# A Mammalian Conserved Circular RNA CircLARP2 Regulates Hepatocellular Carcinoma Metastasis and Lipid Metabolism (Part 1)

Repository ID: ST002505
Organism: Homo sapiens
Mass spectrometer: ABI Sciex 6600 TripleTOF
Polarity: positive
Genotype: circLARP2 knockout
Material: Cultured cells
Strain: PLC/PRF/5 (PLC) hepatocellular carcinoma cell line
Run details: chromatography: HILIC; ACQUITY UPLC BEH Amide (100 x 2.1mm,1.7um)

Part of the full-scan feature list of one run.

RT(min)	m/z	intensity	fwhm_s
4.20	114.892	3.3e3	9
4.20	484.981	2.9e3	4
4.20	908.011	2.8e3	4
4.21	450.060	1.1e4	5
4.21	548.032	1.1e4	4
4.21	606.998	6.7e3	6
4.21	112.895	6.2e3	7
4.21	678.069	4.7e3	4
4.21	646.007	2.6e3	6
4.21	452.054	2.3e3	6
4.22	704.976	1.1e4	6
4.22	450.055	1.0e4	5
4.22	874.024	9.7e3	4
4.22	776.050	7.8e3	4
4.22	619.105	6.6e3	4
4.22	945.094	5.2e3	4
4.22	335.999	5.2e3	4
4.22	505.048	4.6e3	4
4.22	433.027	3.8e3	4
4.22	452.993	3.7e3	4
4.22	847.123	3.6e3	3
4.22	700.999	2.8e3	4
4.22	531.954	2.5e3	4
4.22	435.971	2.4e3	6
4.22	192.039	2.3e3	3
4.23	802.953	1.3e4	6
4.23	267.998	1.3e4	5
4.23	644.087	1.3e4	4
4.23	911.117	1.0e4	4
4.23	379.922	7.6e3	5
4.23	450.994	6.3e3	4
4.23	813.136	5.9e3	3
4.23	744.924	5.2e3	4
4.23	437.045	4.9e3	4
4.23	381.919	4.8e3	6
4.23	629.927	4.6e3	6
4.23	361.955	4.6e3	7
4.23	844.035	4.1e3	5
4.23	715.162	4.0e3	3
4.23	938.019	4.0e3	4
4.23	798.979	3.8e3	5
4.23	459.066	3.7e3	4
4.23	263.978	3.3e3	5
4.23	1035.994	3.2e3	4
4.23	940.014	3.1e3	3
4.23	743.985	3.0e3	8
4.23	646.944	3.0e3	5
4.23	745.058	2.9e3	4
4.23	815.134	2.9e3	3
4.23	913.036	2.8e3	5
4.23	281.948	2.8e3	4
4.23	800.974	2.7e3	4
4.23	269.997	2.6e3	4
4.23	982.184	2.5e3	3
4.23	815.996	2.4e3	4
4.23	435.977	2.4e3	7
4.23	631.924	2.4e3	7
4.25	772.964	8.7e3	5
4.25	866.942	7.8e3	6
4.25	673.848	7.2e3	6
4.25	365.972	6.5e3	5
4.25	727.903	6.4e3	5
4.25	674.985	6.4e3	4
4.25	675.848	5.9e3	6
4.25	479.036	5.2e3	6
4.25	387.994	4.4e3	6
4.25	178.872	4.1e3	7
4.25	575.873	3.6e3	6
4.25	841.965	3.6e3	6
4.25	966.920	3.6e3	5
4.25	212.009	3.5e3	8
4.25	577.874	3.3e3	6
4.25	443.899	3.1e3	6
4.25	806.952	3.0e3	6
4.25	677.849	2.5e3	6
4.26	633.901	1.1e4	12
4.26	476.962	8.4e3	7
4.26	232.169	6.7e3	7
4.26	964.918	4.5e3	6
4.26	1062.897	3.0e3	5
4.26	322.049	2.9e3	4
4.26	583.939	2.5e3	6
4.26	541.876	2.4e3	6
4.27	603.914	1.4e4	8
4.27	731.881	1.3e4	12
4.27	407.961	1.1e4	8
4.27	264.925	7.9e3	14
4.27	309.987	5.7e3	6
4.27	207.372	3.9e3	6
4.27	560.852	3.9e3	12
4.27	364.902	3.7e3	12
4.27	460.876	3.2e3	8
4.27	196.071	3.0e3	6
4.27	402.713	2.7e3	5
4.27	837.806	2.6e3	10
4.27	639.849	2.2e3	8
4.28	893.846	1.3e4	7
4.28	362.902	1.2e4	13
4.28	1091.795	6.0e3	5
4.28	488.836	2.5e3	7
